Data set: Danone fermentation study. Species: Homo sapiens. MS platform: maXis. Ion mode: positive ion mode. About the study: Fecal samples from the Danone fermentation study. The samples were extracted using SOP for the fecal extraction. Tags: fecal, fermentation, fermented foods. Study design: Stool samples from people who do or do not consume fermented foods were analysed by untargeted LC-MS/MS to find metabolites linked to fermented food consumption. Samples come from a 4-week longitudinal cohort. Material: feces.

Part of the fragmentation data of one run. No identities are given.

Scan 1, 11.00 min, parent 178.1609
[149.119,136]
[150.122,29]
[178.159,999]

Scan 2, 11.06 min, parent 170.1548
[111.116,116]
[128.144,630]
[129.144,39]
[170.156,999]

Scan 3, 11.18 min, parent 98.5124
[77.982,92]
[87.005,632]
[90.947,154]
[95.012,52]
[96.010,999]
[97.011,252]

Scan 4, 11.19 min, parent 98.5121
[78.001,60]
[87.004,999]
[88.005,65]
[90.946,93]
[96.009,818]
[97.010,228]

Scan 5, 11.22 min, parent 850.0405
[212.914,88]
[317.938,88]
[469.983,88]
[471.964,101]
[563.956,162]
[566.275,88]
[583.971,108]
[604.870,125]
[661.612,95]
[675.965,88]
[686.646,108]
[691.206,88]
[709.697,118]
[727.579,101]
[760.867,111]
[761.167,122]
[766.938,105]
[783.529,128]
[783.668,125]
[786.714,91]
[787.357,105]
[789.237,101]
[793.817,118]
[808.004,999]
[809.006,132]
[828.093,118]
[837.800,98]
[850.047,280]

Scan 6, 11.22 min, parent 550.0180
[115.958,189]
[131.976,75]
[133.969,360]
[151.978,69]
[229.925,64]
[229.957,64]
[247.933,72]
[319.923,67]
[378.746,53]
[381.683,66]
[386.990,66]
[466.762,69]
[469.057,64]
[470.989,54]
[475.721,53]
[477.096,91]
[484.785,86]
[486.258,53]
[504.431,54]
[505.409,58]
[519.766,78]
[525.995,113]
[526.487,53]
[526.992,999]
[527.499,169]
[527.989,160]
[536.999,130]
[538.512,120]

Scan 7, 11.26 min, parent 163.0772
[105.033,544]
[108.058,74]
[113.965,74]
[116.952,62]
[117.979,134]
[118.943,77]
[119.975,54]
[120.965,68]
[134.970,54]
[142.957,65]
[150.981,89]
[151.071,74]
[159.969,268]
[163.075,999]

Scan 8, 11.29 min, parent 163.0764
[83.063,68]
[90.952,78]
[105.035,999]
[106.038,55]
[113.965,194]
[115.979,61]
[116.963,75]
[116.987,109]
[128.001,75]
[133.986,112]
[135.945,72]
[136.987,75]
[139.982,133]
[140.925,75]
[151.028,109]
[151.073,119]
[154.947,65]
[159.972,123]
[160.074,78]
[163.076,893]

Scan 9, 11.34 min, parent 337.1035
[98.985,60]
[105.033,19]
[116.994,27]
[132.983,24]
[169.100,21]
[184.016,19]
[242.871,31]
[250.884,108]
[251.893,24]
[255.102,23]
[257.865,19]
[258.946,19]
[268.889,90]
[284.946,30]
[285.886,27]
[289.246,28]
[299.878,19]
[307.226,26]
[312.833,95]
[314.872,30]
[319.220,27]
[330.381,19]
[330.847,383]
[331.847,36]
[332.848,19]
[332.888,28]
[333.968,22]
[337.107,999]

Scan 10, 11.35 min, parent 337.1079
[81.070,10]
[98.985,52]
[105.036,11]
[108.916,12]
[170.910,16]
[172.855,10]
[210.870,14]
[225.166,10]
[250.882,24]
[253.108,10]
[256.889,10]
[268.886,11]
[270.865,13]
[287.332,14]
[287.939,10]
[294.828,14]
[311.059,22]
[311.383,14]
[312.841,60]
[314.884,34]
[317.318,12]
[323.381,18]
[329.839,20]
[330.847,200]
[331.857,10]
[332.889,14]
[334.835,12]
[337.105,999]

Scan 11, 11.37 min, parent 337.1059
[98.985,58]
[136.930,10]
[154.940,10]
[174.904,12]
[205.016,13]
[244.855,12]
[250.881,16]
[256.942,17]
[261.854,12]
[268.887,15]
[280.884,11]
[285.903,11]
[288.876,15]
[289.900,13]
[294.827,17]
[311.063,11]
[311.899,10]
[312.060,10]
[312.837,78]
[314.876,20]
[316.836,18]
[321.381,13]
[326.871,10]
[330.847,131]
[331.848,14]
[332.151,13]
[332.886,11]
[337.106,999]

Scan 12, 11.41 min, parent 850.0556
[105.035,48]
[157.085,57]
[433.009,43]
[450.080,41]
[563.970,79]
[602.092,51]
[643.303,62]
[675.985,59]
[677.967,43]
[680.712,57]
[706.808,56]
[720.488,41]
[733.128,60]
[796.663,44]
[808.003,999]
[808.995,203]
[810.002,54]
[826.025,46]
[848.536,51]
[850.061,375]

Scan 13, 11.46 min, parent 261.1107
[85.965,409]
[105.033,193]
[131.932,241]
[149.058,325]
[151.999,205]
[154.944,999]
[178.954,241]
[196.119,193]
[206.904,253]
[207.145,385]
[219.876,313]
[222.937,217]
[226.885,205]
[238.925,313]
[241.926,229]
[255.925,409]
[257.909,361]

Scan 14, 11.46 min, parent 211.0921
[77.040,77]
[105.033,213]
[149.060,999]
[150.067,86]
[170.916,82]
[188.927,137]
[198.920,46]
[200.060,72]
[207.928,41]

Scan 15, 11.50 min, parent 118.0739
[76.933,999]
[85.933,591]
[90.947,591]
[98.983,489]
[103.019,612]

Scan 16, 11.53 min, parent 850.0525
[83.084,80]
[212.910,65]
[220.261,74]
[230.928,71]
[236.959,68]
[431.950,101]
[432.913,74]
[451.937,68]
[483.991,83]
[500.026,86]
[515.651,86]
[523.977,65]
[529.792,68]
[543.962,104]
[563.962,95]
[583.971,134]
[635.975,65]
[668.680,95]
[675.965,71]
[693.985,65]
[695.934,65]
[755.478,65]
[762.253,80]
[807.653,62]
[807.997,999]
[809.015,134]
[811.464,68]
[850.055,128]

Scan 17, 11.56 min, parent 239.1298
[81.068,73]
[95.078,55]
[99.066,61]
[105.036,416]
[106.030,88]
[123.044,125]
[137.969,73]
[156.946,61]
[163.075,999]
[163.101,115]
[164.081,131]
[178.916,82]
[178.955,82]
[178.996,64]
[181.094,67]
[187.904,58]
[188.925,228]
[193.121,76]
[197.925,140]
[210.932,79]
[211.943,191]
[216.915,118]
[220.129,70]
[223.107,67]
[229.937,112]
[229.955,100]
[232.001,58]
[233.924,70]

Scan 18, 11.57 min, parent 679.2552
[105.032,74]
[163.074,65]
[313.306,58]
[313.847,77]
[337.100,565]
[338.110,304]
[340.727,49]
[354.905,83]
[365.135,999]
[366.143,317]
[402.988,80]
[456.994,71]
[460.790,65]
[463.153,86]
[465.768,80]
[478.744,65]
[492.938,77]
[503.753,89]
[534.863,55]
[535.499,83]
[542.756,61]
[544.708,65]
[581.866,105]
[584.060,49]
[587.864,83]
[596.703,58]
[633.639,61]
[634.250,58]

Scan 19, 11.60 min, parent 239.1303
[77.039,180]
[89.061,71]
[99.085,74]
[105.036,363]
[106.037,112]
[117.093,78]
[136.937,127]
[160.938,62]
[163.046,68]
[163.076,999]
[164.061,71]
[164.078,78]
[166.987,56]
[167.112,90]
[170.919,62]
[170.993,68]
[171.923,71]
[175.917,84]
[178.948,118]
[179.007,93]
[179.067,62]
[188.928,136]
[193.930,115]
[211.940,329]
[215.933,71]
[216.066,112]
[216.904,65]
[222.154,105]

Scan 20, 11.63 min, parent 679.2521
[242.907,57]
[262.885,87]
[306.799,46]
[316.296,78]
[337.110,252]
[338.116,46]
[340.319,44]
[356.859,44]
[365.058,50]
[365.137,999]
[366.138,170]
[420.787,57]
[428.775,62]
[506.825,48]
[540.018,50]
[561.890,50]
[578.219,41]
[588.371,44]
[588.901,41]
[595.940,60]
[599.804,44]
[610.630,50]
[623.729,53]
[628.830,46]
[629.804,62]
[637.932,53]
[657.829,50]
[677.314,46]

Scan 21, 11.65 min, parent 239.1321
[77.040,78]
[105.035,280]
[106.037,61]
[113.965,90]
[116.983,75]
[155.104,69]
[163.074,999]
[164.072,101]
[170.914,95]
[171.927,61]
[180.035,78]
[188.926,274]
[189.947,92]
[193.928,101]
[206.935,58]
[210.925,55]
[211.940,92]
[212.984,55]
[216.912,52]
[231.004,95]

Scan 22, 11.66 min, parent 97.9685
[87.003,999]
[89.002,508]
[90.945,508]
[91.948,356]
[96.009,796]
[97.970,406]

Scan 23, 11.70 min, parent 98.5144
[86.009,90]
[87.005,422]
[96.010,999]
[96.993,97]
[97.014,58]

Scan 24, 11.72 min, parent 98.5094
[80.973,128]
[87.004,999]
[87.087,139]
[90.948,128]
[96.008,517]

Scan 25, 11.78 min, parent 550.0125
[115.958,91]
[117.958,57]
[133.969,64]
[233.075,89]
[337.106,999]
[338.108,125]
[354.852,79]
[384.662,81]
[396.702,59]
[414.197,89]
[435.100,81]
[438.797,93]
[450.672,64]
[451.048,84]
[463.653,62]
[465.776,57]
[467.791,93]
[473.007,57]
[499.954,54]
[500.770,54]
[519.266,66]
[526.993,335]
[527.490,96]
[527.997,162]
[528.208,113]
[529.097,59]
[533.512,71]
[545.979,81]

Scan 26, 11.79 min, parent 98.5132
[74.953,86]
[77.998,199]
[87.002,398]
[95.012,267]
[96.009,999]

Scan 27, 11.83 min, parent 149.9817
[77.039,185]
[105.033,999]
[106.040,458]
[121.030,151]
[122.020,239]
[140.942,233]
[146.024,137]

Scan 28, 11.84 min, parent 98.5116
[87.005,999]
[90.009,258]
[95.014,337]
[96.009,426]

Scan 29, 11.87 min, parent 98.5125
[78.001,267]
[82.994,126]
[87.005,999]
[96.012,503]
[97.010,244]

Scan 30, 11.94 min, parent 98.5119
[78.000,68]
[87.004,999]
[90.948,188]
[92.040,77]
[96.010,422]

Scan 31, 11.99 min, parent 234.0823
[105.041,192]
[106.037,208]
[109.027,200]
[148.992,160]
[149.942,240]
[150.987,192]
[162.902,176]
[167.025,160]
[187.004,152]
[188.927,656]
[189.978,136]
[195.135,240]
[200.931,176]
[208.058,200]
[210.935,240]
[211.941,999]
[213.949,200]
[214.933,176]
[215.025,240]
[216.015,176]
[227.943,208]
[234.084,831]

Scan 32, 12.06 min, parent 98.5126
[74.936,88]
[87.004,999]
[87.090,75]
[88.000,98]
[89.941,75]
[95.014,82]
[96.008,333]
[97.006,127]

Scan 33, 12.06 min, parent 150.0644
[105.034,999]
[106.037,246]
[122.019,94]
[131.927,96]
[136.021,86]
[139.981,51]
[140.954,91]
[150.063,510]

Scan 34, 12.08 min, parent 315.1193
[105.034,126]
[149.060,999]
[150.062,119]

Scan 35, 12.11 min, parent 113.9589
[90.948,999]
[100.945,50]
[108.958,285]
[110.961,46]

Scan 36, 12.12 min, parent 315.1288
[105.033,109]
[149.060,999]
[150.062,122]

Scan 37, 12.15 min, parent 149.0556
[93.063,43]
[95.049,120]
[105.033,999]
[106.038,98]
[130.009,65]
[132.000,49]

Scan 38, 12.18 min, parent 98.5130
[81.945,132]
[86.007,149]
[87.004,999]
[96.011,494]

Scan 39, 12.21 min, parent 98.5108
[74.938,80]
[80.978,97]
[83.963,185]
[86.007,131]
[87.003,540]
[88.009,228]
[90.947,363]
[95.011,122]
[96.010,999]
[97.010,131]

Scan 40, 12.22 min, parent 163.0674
[105.034,999]
[119.001,217]
[133.022,112]
[139.049,108]
[143.963,89]
[145.935,132]

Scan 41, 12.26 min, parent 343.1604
[105.035,147]
[163.075,999]
[164.078,168]
[301.057,41]

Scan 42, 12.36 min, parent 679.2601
[105.033,54]
[163.072,51]
[210.919,41]
[337.106,581]
[338.107,137]
[365.137,999]
[366.138,88]
[466.842,47]
[507.440,47]
[524.002,46]
[581.466,54]
[614.819,44]
[638.167,49]
[642.763,41]

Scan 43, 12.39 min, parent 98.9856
[80.973,49]
[96.010,145]
[97.012,82]
[98.983,999]

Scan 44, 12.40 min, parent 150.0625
[89.061,60]
[105.032,999]
[106.044,43]
[107.037,55]
[132.007,126]
[150.064,513]

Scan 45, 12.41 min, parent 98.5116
[86.006,132]
[87.006,999]
[88.952,76]
[95.929,87]
[96.011,643]

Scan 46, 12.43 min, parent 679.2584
[313.987,45]
[337.103,579]
[338.114,178]
[364.925,42]
[365.068,59]
[365.137,999]
[366.140,235]
[372.186,45]
[457.317,82]
[480.899,47]
[490.883,50]
[509.692,47]
[578.017,44]
[578.888,50]
[597.974,40]
[622.641,47]
[635.952,40]

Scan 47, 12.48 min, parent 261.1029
[105.035,696]
[147.114,666]
[158.011,605]
[172.958,636]
[210.988,545]
[215.965,847]
[244.899,999]
[247.089,636]
[257.930,787]

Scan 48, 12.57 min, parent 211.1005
[77.039,64]
[84.963,43]
[102.967,48]
[105.033,381]
[125.994,45]
[140.958,57]
[143.103,52]
[143.997,54]
[149.060,999]
[150.064,88]
[161.047,68]
[170.915,54]
[181.960,59]
[184.988,52]
[188.908,106]
[191.066,63]
[193.087,63]

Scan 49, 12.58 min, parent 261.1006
[95.089,562]
[99.089,999]
[105.034,531]
[147.004,718]
[191.909,811]
[200.864,500]
[208.962,655]
[228.906,811]
[229.925,905]
[237.946,718]
[238.947,999]

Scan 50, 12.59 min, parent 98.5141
[86.980,246]
[87.004,999]
[88.002,136]
[96.008,638]

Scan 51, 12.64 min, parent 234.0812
[105.032,322]
[118.929,83]
[131.047,83]
[139.077,165]
[145.993,100]
[168.913,91]
[170.915,100]
[178.915,78]
[179.007,83]
[188.929,87]
[191.939,104]
[193.051,126]
[209.063,135]
[210.068,104]
[211.942,274]
[212.940,156]
[224.133,87]
[225.022,83]
[228.971,69]
[234.081,999]
